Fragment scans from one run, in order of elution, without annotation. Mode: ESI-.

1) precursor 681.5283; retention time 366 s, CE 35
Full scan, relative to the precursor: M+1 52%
strong (>30%): 681.5187 481.3024 454.7404 392.4521 380.2662 263.8708 140.1688 131.0501 126.9924

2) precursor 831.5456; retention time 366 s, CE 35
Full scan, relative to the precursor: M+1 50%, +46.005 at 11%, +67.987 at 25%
strong (>30%): 703.5350 112.9848
medium (5-30%): 720.6295 273.9933 249.9824 243.8317 206.2566 152.9765 110.1239 98.9123 94.9121

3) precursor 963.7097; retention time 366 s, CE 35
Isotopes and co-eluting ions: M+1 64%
strong (>30%): 329.4097 281.2462 253.2160 230.8411 139.8797 123.1332 117.1180

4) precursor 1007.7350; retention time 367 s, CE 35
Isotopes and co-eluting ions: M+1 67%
strong (>30%): 281.2471
medium (5-30%): 954.8262 800.1063 590.9465 334.9030 293.2105 257.1771 252.8609 191.0011 153.1354 107.9532

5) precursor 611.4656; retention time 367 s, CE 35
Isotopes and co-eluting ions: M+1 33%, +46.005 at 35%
strong (>30%): 611.4672 433.2782 225.1120
medium (5-30%): 320.1485 185.1782 148.8932 144.9216 137.8270 123.8468

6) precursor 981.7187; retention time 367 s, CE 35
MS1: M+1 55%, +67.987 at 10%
strong (>30%): 293.2109 255.2317
medium (5-30%): 693.2086 631.2701 590.7120 588.5407 482.4174 379.1977 361.2074 329.2327 268.8775 200.8110 168.8105 142.8529 122.9772 101.0182

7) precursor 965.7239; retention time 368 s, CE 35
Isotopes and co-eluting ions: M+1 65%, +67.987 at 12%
strong (>30%): 897.6197 840.7552 340.6521 299.0830 281.2465 269.9094 154.8696 115.9670 109.8677

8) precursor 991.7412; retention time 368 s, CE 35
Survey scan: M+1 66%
strong (>30%): 681.0522 651.1570 551.4857 457.7738 446.3613 388.3845 346.2267 281.2472 175.0432 136.9045 118.8387 114.9149

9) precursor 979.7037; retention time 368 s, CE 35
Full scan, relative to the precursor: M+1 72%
strong (>30%): 832.2054 782.4537 620.2722 571.7832 377.2979 334.7611 308.6777 256.2386 255.2323 214.1980 171.1021 158.9744

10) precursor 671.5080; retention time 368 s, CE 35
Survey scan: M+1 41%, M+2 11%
strong (>30%): 645.1505 594.7932 552.1584 524.7332 367.7902 256.9909 255.2316 227.1789 199.0207 194.1891 161.8323 142.9291

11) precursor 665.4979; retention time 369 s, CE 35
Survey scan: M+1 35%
strong (>30%): 173.4105 147.3091 99.0082
medium (5-30%): 592.2271 173.4015 147.3369 147.3283 147.3200 147.2994 141.7461 134.5228 113.4055 112.4089

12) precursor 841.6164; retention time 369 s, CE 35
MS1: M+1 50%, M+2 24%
strong (>30%): 841.6146
medium (5-30%): 795.5560 776.4799 579.3881 577.3725 281.2471 279.2313 241.1073 197.1172 179.1067
weak (<5%): 745.9156 742.3510 604.9377 269.2346 259.7135 175.9999 165.9948 117.1431

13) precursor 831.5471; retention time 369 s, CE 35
strong (>30%): 815.3253 747.1070 741.4896 537.8892 485.2798 294.7706 290.0958 281.2470 278.7570 261.8207 258.0499 187.9834 151.1116 143.0981 130.9212 112.9851
medium (5-30%): 100.9454

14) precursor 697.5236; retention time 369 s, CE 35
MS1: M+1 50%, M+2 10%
strong (>30%): 648.1699 392.3731 323.8344 281.2467 251.2285 167.1015 143.0323 133.8966 117.0888

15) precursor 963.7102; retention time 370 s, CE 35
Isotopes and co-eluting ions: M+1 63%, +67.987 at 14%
strong (>30%): 715.9042 359.0854 281.2466 276.3069 255.2310 191.0727 151.9353 149.9375 123.9369 113.8963 108.9299 98.9672

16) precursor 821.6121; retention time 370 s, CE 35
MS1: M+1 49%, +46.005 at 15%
strong (>30%): 821.6118
medium (5-30%): 446.5486 364.2213 281.2471 280.1316 279.2317 255.2317
weak (<5%): 247.7815 168.9927 165.8962 126.0425 123.0716 99.1296 94.1322

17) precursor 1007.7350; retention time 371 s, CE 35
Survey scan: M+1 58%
strong (>30%): 937.8345 937.7017 783.2653 293.2112 281.2472
medium (5-30%): 872.7270 799.5323 702.7220 652.5048 562.0789 441.8253 247.7582 215.8622 194.1913 175.8584 152.0001

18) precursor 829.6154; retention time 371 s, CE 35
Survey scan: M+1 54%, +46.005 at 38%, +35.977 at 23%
strong (>30%): 829.6149 281.2469
medium (5-30%): 678.4557 642.3426 616.3405 548.1681 485.9588 345.7362 313.3183 305.9908 279.2311 168.9078 167.1066 158.8552 136.9052

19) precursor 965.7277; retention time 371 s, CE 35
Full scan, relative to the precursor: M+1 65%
strong (>30%): 883.5264 842.9166 725.5714 723.2550 695.0270 300.6920 270.1744 255.2311 225.9116 220.1213 197.2278 187.8047 166.8391 135.9843 123.9163
medium (5-30%): 118.9417

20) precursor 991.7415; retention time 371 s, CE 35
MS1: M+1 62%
strong (>30%): 889.4877 771.9728 345.6568 287.0985 239.9614 199.9858 183.0138 108.9442 99.0587

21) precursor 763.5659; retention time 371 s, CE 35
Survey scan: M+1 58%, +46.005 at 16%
strong (>30%): 717.5679 703.5366 627.5189
medium (5-30%): 763.5703 731.1053 710.9966 701.5328 520.9608 431.8495 402.7361 353.4315 333.2028 255.2319 168.0421
weak (<5%): 388.0143 208.9038 131.9680

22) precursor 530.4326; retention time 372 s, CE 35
strong (>30%): 84.0086
medium (5-30%): 337.7922 322.6646 307.2883 146.1670 109.0315

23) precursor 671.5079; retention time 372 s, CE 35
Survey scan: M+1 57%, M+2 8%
strong (>30%): 470.5023 377.3181 370.1082 352.2635 130.8302

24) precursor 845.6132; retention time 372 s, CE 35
strong (>30%): 785.6176 777.5847 255.2315
medium (5-30%): 592.0532 539.3580 537.5871 281.2480 265.2204 185.1170 155.1707 118.9259

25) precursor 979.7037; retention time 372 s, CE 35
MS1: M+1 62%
strong (>30%): 950.1059 855.0700 631.6262 468.0449 415.2330 412.3925 288.2556 255.2304 127.0918 114.9193 107.8595 97.1282

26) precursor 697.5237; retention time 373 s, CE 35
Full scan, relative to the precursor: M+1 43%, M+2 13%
strong (>30%): 568.0965 375.2352 295.2270 281.2473 236.1041
medium (5-30%): 646.3643 639.1796 631.6155 612.3923 455.7892 445.1621 368.2455 303.8640 287.2861 209.1292 141.0668 94.8948 84.0085

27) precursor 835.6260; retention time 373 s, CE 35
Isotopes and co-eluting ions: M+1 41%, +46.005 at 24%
strong (>30%): 835.6257
medium (5-30%): 789.5990 699.5578 503.0045 281.2469 253.2162
weak (<5%): 558.6300 542.7159 286.0482 241.8844 203.1710 172.1904 137.0481 123.1465 120.9538 99.9351 94.0200 89.9583

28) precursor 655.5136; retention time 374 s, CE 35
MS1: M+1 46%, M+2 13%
strong (>30%): 544.1251 451.9124 406.4617 343.7170 152.8510 112.8461 90.0602

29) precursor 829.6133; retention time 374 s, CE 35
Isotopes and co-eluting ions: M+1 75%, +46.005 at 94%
strong (>30%): 829.6098 281.2475 279.2319
medium (5-30%): 818.3165 567.3867 566.0928 523.3222 503.2372 394.7693 377.0989 304.3274 193.0449 185.1170 149.9618 127.1432 108.8703 102.9072 95.0174

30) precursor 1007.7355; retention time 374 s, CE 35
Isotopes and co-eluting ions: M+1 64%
strong (>30%): 470.9325 293.2106 281.2472
medium (5-30%): 487.5329 171.1011 165.9004 158.8235 143.8901 143.1898 112.0658

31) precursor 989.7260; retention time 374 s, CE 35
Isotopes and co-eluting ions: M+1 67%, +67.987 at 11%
strong (>30%): 835.4635 349.0127 331.7007 283.2384 281.2466 189.1606 162.8312 151.0724 128.9597 126.9634 122.8562 109.0564

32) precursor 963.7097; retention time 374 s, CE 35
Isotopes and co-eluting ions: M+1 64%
strong (>30%): 877.5756 873.8453 555.0250 447.9506 432.9698 414.5038 393.4104 293.2108 278.8019 173.9407 129.9949 111.9494 104.0238

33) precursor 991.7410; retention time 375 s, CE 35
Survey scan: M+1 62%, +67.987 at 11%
strong (>30%): 963.6611 819.0127 750.9946 696.9067 490.8724 293.9000 281.2466 271.3374 157.9355 128.1015 124.1565 119.8474 104.9028

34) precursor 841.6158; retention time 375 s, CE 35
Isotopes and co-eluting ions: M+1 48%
strong (>30%): 841.6116 777.5473 520.9470 281.2472
medium (5-30%): 789.8315 642.0986 453.4867 391.0372 216.1763 183.0268 180.2149 119.8416 113.0747 98.8859 90.0796

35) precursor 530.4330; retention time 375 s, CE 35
strong (>30%): 84.0086
medium (5-30%): 491.1524 368.1169 355.3528 331.3038 212.2710 160.0147

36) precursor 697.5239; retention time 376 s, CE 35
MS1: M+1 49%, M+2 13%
strong (>30%): 555.6377 520.6662 480.2958 409.2567 360.8455 303.7872 296.7948 281.2469

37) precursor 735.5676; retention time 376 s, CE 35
strong (>30%): 675.5417
medium (5-30%): 710.5864 492.3355 293.7958 255.2316 243.8764 187.9586 168.0420 163.2128 163.2048 125.0601 116.1231 114.9361 103.0024 101.9122

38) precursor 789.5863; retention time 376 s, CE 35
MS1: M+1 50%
strong (>30%): 789.5856
medium (5-30%): 281.2468 255.2316 169.0860 151.0754 123.0808
weak (<5%): 729.5546 525.1729 326.1278 237.2206 229.2924 211.7651 145.1777 95.0311 91.0455 89.9902

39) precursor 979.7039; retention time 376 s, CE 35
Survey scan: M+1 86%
strong (>30%): 861.6353 778.8139 518.8727 496.8601 435.4261 425.2282 281.1528 255.2315
medium (5-30%): 155.9081 127.8953 98.9678 98.9322

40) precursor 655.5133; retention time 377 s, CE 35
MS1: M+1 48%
strong (>30%): 410.8905 276.0677 210.1124 196.0659 172.9137 140.1163 85.0437 81.8836

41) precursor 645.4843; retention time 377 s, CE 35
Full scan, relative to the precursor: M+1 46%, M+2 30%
strong (>30%): 599.3747 553.2836 540.8216 510.0890 509.3298 375.7101 335.1155 275.0708 163.2006 161.9307 136.8461 95.8764

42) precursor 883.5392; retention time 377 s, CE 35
strong (>30%): 734.9730 705.4946 668.0827 555.0247 510.6943 451.3560 434.9960 420.9061 411.2247 306.7629 186.1458 186.0035 174.1665 153.9344 133.8611 112.9851 106.8970 98.0177

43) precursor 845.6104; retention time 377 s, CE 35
strong (>30%): 845.6175 785.6088 724.3134 515.3427 307.2396 232.9212 222.7653 211.1277 195.9525 183.9849 172.1468

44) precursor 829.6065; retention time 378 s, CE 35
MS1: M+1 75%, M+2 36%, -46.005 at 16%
strong (>30%): 829.6126 281.2470
medium (5-30%): 593.6255 229.2624 150.1328 135.9752 125.9509 95.0310

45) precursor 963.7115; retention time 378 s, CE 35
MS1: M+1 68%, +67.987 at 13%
strong (>30%): 886.9213 778.8254 662.9096 500.1535 483.8311 231.2291 229.7952 227.9263 222.7706 211.7648 179.7868 170.0606 151.1136 121.1326 102.8775 99.1122

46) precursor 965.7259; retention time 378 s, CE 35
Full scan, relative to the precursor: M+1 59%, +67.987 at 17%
strong (>30%): 711.2119 339.1608 255.2322 196.2105 169.8002

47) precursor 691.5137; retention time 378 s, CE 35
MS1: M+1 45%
strong (>30%): 645.5292 627.5185 99.0081

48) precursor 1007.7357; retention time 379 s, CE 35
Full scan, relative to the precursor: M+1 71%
strong (>30%): 958.2603 293.2109 281.2472
medium (5-30%): 716.2025 710.8600 518.0035 368.7641 264.2436 173.2091 165.9409 116.9320 105.1069 101.0381

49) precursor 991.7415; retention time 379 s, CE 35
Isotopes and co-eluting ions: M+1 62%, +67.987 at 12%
strong (>30%): 908.0631 682.0764 561.7817 314.1454 247.2712 198.9931 111.1487

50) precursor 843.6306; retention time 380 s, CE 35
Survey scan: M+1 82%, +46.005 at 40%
strong (>30%): 785.6153 775.6733 453.6852 437.9770 349.0533 300.8767 281.2476 255.2315 128.8919
medium (5-30%): 100.9334 93.1192

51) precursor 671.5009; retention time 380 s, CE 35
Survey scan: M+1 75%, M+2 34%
strong (>30%): 509.8827 421.3297 395.2135 347.7141 298.9230 279.2181 223.1267

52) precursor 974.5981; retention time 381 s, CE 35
strong (>30%): 860.6054 844.6373 771.3222 663.9929 602.5453 380.6917 350.7086 335.7164 207.1231 185.9300 112.9852

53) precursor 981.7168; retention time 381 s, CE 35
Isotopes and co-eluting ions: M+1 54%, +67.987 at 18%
strong (>30%): 828.3630 720.8364 484.9470 393.4228 296.8159 281.2469 255.2315 238.8518 227.7458 211.1672 205.9617 188.9736 168.8490 167.8900 125.9350 122.1596 118.8434 109.0282

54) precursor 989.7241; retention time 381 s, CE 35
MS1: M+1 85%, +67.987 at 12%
strong (>30%): 918.2751 881.9623 821.8321 687.2950 281.2467 254.7696 205.9485 194.1009 181.0856 172.7926 158.8293 153.1520 124.9271
medium (5-30%): 100.9337

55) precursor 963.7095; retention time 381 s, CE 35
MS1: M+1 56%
strong (>30%): 901.2122 607.4516 594.5682 363.8268 362.7171 337.7171 316.9849 291.7674 255.2320 196.8738 147.9835 135.0898 121.0119 96.9346

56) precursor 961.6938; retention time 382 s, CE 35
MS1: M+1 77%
strong (>30%): 788.1393 647.5231 609.8853 567.5757 547.0961 497.5020 456.8130 413.1845 319.2524 255.2316 140.0941 106.8797 99.9672

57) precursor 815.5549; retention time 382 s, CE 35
strong (>30%): 812.4959 687.5480 679.8128 383.9200 281.2475 253.2148 112.9851
medium (5-30%): 553.2191 301.1639 211.8828 181.1823 112.9741 88.9815

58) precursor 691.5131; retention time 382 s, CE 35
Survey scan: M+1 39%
strong (>30%): 645.5283 627.5183 99.0080
weak (<5%): 367.7234 323.9380 233.0702

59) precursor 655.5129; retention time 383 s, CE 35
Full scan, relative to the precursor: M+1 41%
strong (>30%): 557.2515 482.6829 446.2351 381.4358 379.8058 180.8974 120.0398 102.9229

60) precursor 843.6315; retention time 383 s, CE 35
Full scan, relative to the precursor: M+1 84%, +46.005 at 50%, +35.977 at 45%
strong (>30%): 749.3069 324.1261 281.2469 165.1061 160.1744 128.8352 106.1016 98.9518

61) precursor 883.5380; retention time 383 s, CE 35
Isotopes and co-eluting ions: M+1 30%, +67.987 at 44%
strong (>30%): 687.5414 112.9849
medium (5-30%): 757.9039 549.6172 241.8267 180.9715 168.0425 134.0632 129.1054 106.1374 104.1388 104.1195

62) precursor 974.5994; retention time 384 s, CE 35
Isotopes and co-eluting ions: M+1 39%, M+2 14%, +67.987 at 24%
strong (>30%): 860.6066 112.9849
medium (5-30%): 882.5874 450.1459 446.1585 411.6818 370.2563 255.7591 235.9349 181.9444 146.9650 131.9717 102.0051 99.1276

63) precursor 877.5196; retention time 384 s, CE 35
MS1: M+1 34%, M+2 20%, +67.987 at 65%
strong (>30%): 174.9550 146.9603
medium (5-30%): 833.6405 831.6521 779.4344 741.6027 699.5573 482.8513 438.0735 281.2455 255.2329 200.1571 193.1445
weak (<5%): 118.9661

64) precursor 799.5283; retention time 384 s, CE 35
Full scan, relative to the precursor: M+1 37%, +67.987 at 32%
strong (>30%): 799.5337 96.9594
medium (5-30%): 743.7424 265.1919 223.9672 181.0466 153.1632 149.8736 138.9383 102.1042 96.9690

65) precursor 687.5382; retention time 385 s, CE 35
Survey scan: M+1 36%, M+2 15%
strong (>30%): 687.5421 641.4238 509.3273 168.0421
medium (5-30%): 659.6840 543.1292 536.6989 508.3223 471.0211 437.1208 158.8614 153.9568 120.1019 100.8985 82.8871

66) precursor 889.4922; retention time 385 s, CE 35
strong (>30%): 754.0271 687.5440 500.3383 453.1216 414.9431 281.2484 270.7523 252.1463 241.3018 214.8694 192.7923 186.9289 120.9230 109.1480

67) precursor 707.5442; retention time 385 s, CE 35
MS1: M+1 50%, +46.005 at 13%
strong (>30%): 707.5495 443.3029 281.2492 125.0974
medium (5-30%): 525.3818 497.3499 471.3347 261.1350 253.2179 243.1239 227.2020 199.1707 187.0978 97.0660

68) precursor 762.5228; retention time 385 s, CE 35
strong (>30%): 498.3125 290.2976 251.0143 235.0949 191.0702 162.9821 124.9860 105.9852 99.9072 98.8922

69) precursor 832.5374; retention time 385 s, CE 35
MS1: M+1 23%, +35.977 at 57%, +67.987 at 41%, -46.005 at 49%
strong (>30%): 807.9131 786.4429 688.5435 687.5441 605.0417 320.9128 230.7604 129.9751
medium (5-30%): 513.4628 441.4691 395.2093 321.1423 170.9978 129.0056 121.8870 99.8767 97.0863

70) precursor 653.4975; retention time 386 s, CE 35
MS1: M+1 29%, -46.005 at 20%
strong (>30%): 572.2442 524.9801 352.7460 320.3217 302.1285 279.1697 125.1552 113.0232 88.9688 85.0773

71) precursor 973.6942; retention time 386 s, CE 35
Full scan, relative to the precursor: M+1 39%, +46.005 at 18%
strong (>30%): 939.0387 843.6314 795.5640 281.2474 233.7670 125.0962 118.8721
medium (5-30%): 120.9781

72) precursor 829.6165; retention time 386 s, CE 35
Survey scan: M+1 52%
strong (>30%): 687.5421
medium (5-30%): 684.1365 427.9857 281.2465 241.8486 195.0615 186.9575 185.1171 169.1231 168.0422 141.9891 128.9587 119.0176 114.1140 113.9179 103.9274

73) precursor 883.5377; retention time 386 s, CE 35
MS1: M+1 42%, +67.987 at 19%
strong (>30%): 687.5422 112.9849
medium (5-30%): 180.9720
weak (<5%): 747.1498 668.5086

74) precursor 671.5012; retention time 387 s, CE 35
strong (>30%): 543.2932 537.0792 340.2371 304.2630 211.7902 159.9283 122.0993

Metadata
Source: Homo sapiens
MS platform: Obitrap ID-X Tribrid
This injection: decomposition stage: Fresh; material: tibial bone; clinical group: deceased body donor; method: HILIC, negative ESI, metabolomics; time: 2-10 days (fresh, pre-placement)
Title: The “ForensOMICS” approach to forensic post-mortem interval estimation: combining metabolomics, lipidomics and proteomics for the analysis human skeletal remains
